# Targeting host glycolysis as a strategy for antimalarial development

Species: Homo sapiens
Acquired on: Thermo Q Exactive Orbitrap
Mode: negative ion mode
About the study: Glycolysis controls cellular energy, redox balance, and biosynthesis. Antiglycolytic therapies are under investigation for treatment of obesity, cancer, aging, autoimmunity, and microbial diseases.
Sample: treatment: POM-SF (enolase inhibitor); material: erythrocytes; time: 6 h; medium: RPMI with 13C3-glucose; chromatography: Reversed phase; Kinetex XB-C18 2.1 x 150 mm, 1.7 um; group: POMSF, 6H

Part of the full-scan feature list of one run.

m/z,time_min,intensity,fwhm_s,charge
165.039,1.22,5.2e4,10,-
166.050,1.22,4.7e4,5,-
259.022,1.22,4.7e4,10,-
578.800,1.22,4.4e4,3,-
560.829,1.22,4.4e4,9,-
220.047,1.22,4.2e4,9,-
330.898,1.22,3.9e4,5,-
94.923,1.23,3.0e6,11,-
96.920,1.23,5.1e5,11,-
338.961,1.23,2.1e5,3,-
154.927,1.23,2.0e5,16,-
130.888,1.23,1.7e5,9,-
207.105,1.23,1.7e5,5,-
284.774,1.23,1.7e5,9,-
166.859,1.23,1.6e5,11,-
104.033,1.23,1.5e5,15,-
150.885,1.23,1.5e5,11,-
318.720,1.23,1.4e5,9,-
298.751,1.23,1.4e5,9,-
286.772,1.23,1.2e5,9,-
182.833,1.23,1.1e5,9,-
224.818,1.23,1.0e5,9,-
282.777,1.23,9.9e4,9,-
228.813,1.23,8.8e4,9,-
500.873,1.23,8.6e4,5,-
244.787,1.23,8.1e4,9,-
373.024,1.23,7.5e4,16,-
374.681,1.23,7.2e4,5,-
240.076,1.23,7.0e4,5,-
210.841,1.23,6.8e4,9,-
241.074,1.23,6.1e4,5,-
376.678,1.23,6.1e4,8,-
434.637,1.23,5.0e4,4,-
430.982,1.23,4.3e4,14,-
154.879,1.23,3.9e4,9,-
154.932,1.24,1.8e5,11,-
170.901,1.24,1.5e5,14,-
141.021,1.24,8.2e4,15,-
156.924,1.24,7.6e4,14,-
342.764,1.24,5.9e4,4,-
100.932,1.24,5.7e4,7,-
330.866,1.24,5.6e4,8,-
322.796,1.24,5.1e4,5,-
412.964,1.24,4.5e4,9,-
450.611,1.24,4.4e4,7,-
162.841,1.24,4.3e4,7,-
305.068,1.24,4.3e4,18,-
192.901,1.24,3.5e4,9,-
96.968,1.25,2.3e6,17,-
116.919,1.25,9.5e4,7,-
340.767,1.25,5.1e4,9,-
170.854,1.25,4.8e4,10,-
113.925,1.25,4.5e4,5,-
164.956,1.25,4.1e4,9,-
243.038,1.25,4.0e4,12,-
140.917,1.25,3.5e4,6,-
115.919,1.26,8.5e5,7,-
131.081,1.26,4.9e5,19,-
157.993,1.26,2.3e5,18,-
130.943,1.26,2.2e5,7,-
164.070,1.26,1.8e5,16,-
162.964,1.26,1.6e5,11,-
145.097,1.26,1.4e5,18,-
132.922,1.26,8.1e4,7,-
141.010,1.26,7.9e4,15,-
189.040,1.26,7.7e4,11,-
212.020,1.26,5.4e4,11,-
155.064,1.26,5.2e4,6,-
211.928,1.26,4.8e4,16,-
412.900,1.26,4.5e4,11,-
208.844,1.26,4.5e4,10,-
356.908,1.26,4.3e4,3,-
231.035,1.26,4.2e4,9,-
282.808,1.26,4.1e4,7,-
182.946,1.26,3.8e4,7,-
290.861,1.26,3.6e4,5,-
326.790,1.26,3.3e4,8,-
176.980,1.27,5.3e5,13,-
152.935,1.27,2.7e5,11,1
269.012,1.27,1.0e5,15,-
258.984,1.27,8.8e4,14,-
172.993,1.27,7.2e4,9,-
132.885,1.27,6.5e4,9,-
172.898,1.27,5.8e4,10,-
244.968,1.27,4.0e4,8,-
256.934,1.27,3.9e4,11,-
187.884,1.27,2.9e4,7,-
178.977,1.28,2.2e5,15,-
274.887,1.28,4.3e4,11,-
260.981,1.28,3.8e4,11,-
260.889,1.28,2.3e4,7,-
202.028,1.30,4.9e4,6,-
274.958,1.30,3.5e4,11,-
294.989,1.31,5.2e4,7,-
136.941,1.31,2.9e4,7,-
152.011,1.31,2.7e4,5,-
92.926,1.32,3.2e6,5,-
134.893,1.32,2.8e5,4,-
128.891,1.32,1.8e5,9,-
165.836,1.32,9.2e4,9,-
136.890,1.32,9.0e4,4,-
105.018,1.32,3.1e4,5,-
392.652,1.32,2.4e4,3,-
163.839,1.33,9.5e4,9,-
177.980,1.33,5.5e4,14,-
164.838,1.33,2.4e4,4,-
415.009,1.33,2.2e4,6,-
60.018,1.34,6.7e4,10,-
167.833,1.34,3.2e4,3,-
410.967,1.34,2.6e4,4,-
201.037,1.36,1.3e5,4,-
205.017,1.36,3.3e4,3,-
468.862,1.36,2.5e4,3,-
204.047,1.37,6.3e4,3,-
464.276,1.37,3.5e4,6,-
212.064,1.37,3.2e4,5,-
186.037,1.37,3.0e4,5,-
365.078,1.37,3.0e4,3,-
330.898,1.37,2.8e4,3,-
172.985,1.37,2.6e4,7,-
136.943,1.39,6.4e4,8,-
492.906,1.39,3.3e4,4,-
174.029,1.39,3.0e4,5,-
115.030,1.39,2.8e4,5,-
183.068,1.39,2.6e4,4,-
141.011,1.40,4.8e4,4,-
388.984,1.40,3.0e4,4,-
222.120,1.40,2.7e4,6,-
352.919,1.40,2.5e4,4,-
160.988,1.41,1.0e5,6,-
259.073,1.41,8.5e4,7,-
141.010,1.41,7.3e4,16,-
141.020,1.41,6.2e4,15,-
192.957,1.41,4.6e4,16,-
74.960,1.41,3.2e4,14,-
238.025,1.41,3.2e4,4,-
476.932,1.41,3.2e4,4,-
224.023,1.41,2.8e4,6,-
134.060,1.41,2.7e4,5,-
133.040,1.41,2.7e4,6,-
473.307,1.41,2.7e4,9,-
379.103,1.41,2.1e4,5,-
78.984,1.42,1.7e6,8,-
188.045,1.42,1.9e5,4,-
313.161,1.42,1.0e5,3,-
434.265,1.42,9.2e4,4,1
381.005,1.42,7.7e4,7,-
190.042,1.42,6.6e4,4,-
365.031,1.42,5.4e4,7,-
298.931,1.42,5.3e4,4,-
275.047,1.42,5.1e4,6,-
420.250,1.42,5.1e4,4,-
146.971,1.42,3.8e4,9,-
463.009,1.42,3.7e4,6,-
242.100,1.42,3.2e4,3,-
280.042,1.42,2.7e4,3,-
152.917,1.42,2.7e4,7,-
277.033,1.42,2.1e4,6,-
180.065,1.43,7.4e5,5,1
212.090,1.43,6.1e5,4,1
228.064,1.43,3.7e5,4,1
283.028,1.43,3.1e5,15,1
178.971,1.43,2.2e5,20,-
226.986,1.43,2.1e5,5,-
148.042,1.43,1.9e5,7,-
198.074,1.43,1.9e5,4,-
374.244,1.43,1.7e5,4,1
241.002,1.43,1.4e5,5,-
299.002,1.43,1.3e5,8,1
204.019,1.43,1.0e5,4,-
214.048,1.43,1.0e5,5,-
310.150,1.43,9.6e4,3,-
262.069,1.43,7.7e4,4,-
269.033,1.43,6.5e4,5,-
314.905,1.43,6.1e4,4,-
278.043,1.43,6.0e4,3,-
278.986,1.43,5.8e4,4,-
176.962,1.43,5.6e4,6,-
181.008,1.43,5.5e4,7,-
230.046,1.43,5.1e4,4,-
294.960,1.43,4.9e4,3,-
236.065,1.43,4.9e4,4,-
396.980,1.43,4.8e4,8,-
196.982,1.43,4.6e4,6,-
206.016,1.43,4.3e4,4,-
132.011,1.43,4.2e4,8,-
248.054,1.43,4.1e4,4,-
376.963,1.43,3.9e4,3,-
478.982,1.43,3.9e4,6,-
229.059,1.43,3.5e4,12,-
294.093,1.43,3.4e4,4,-
166.050,1.43,3.2e4,6,-
218.022,1.43,3.2e4,4,-
314.980,1.43,2.8e4,4,-
276.949,1.43,2.5e4,5,-
366.989,1.43,2.5e4,7,-
253.999,1.43,2.5e4,3,-
290.861,1.43,2.4e4,6,-
128.994,1.43,2.2e4,4,-
130.086,1.44,6.9e6,5,1
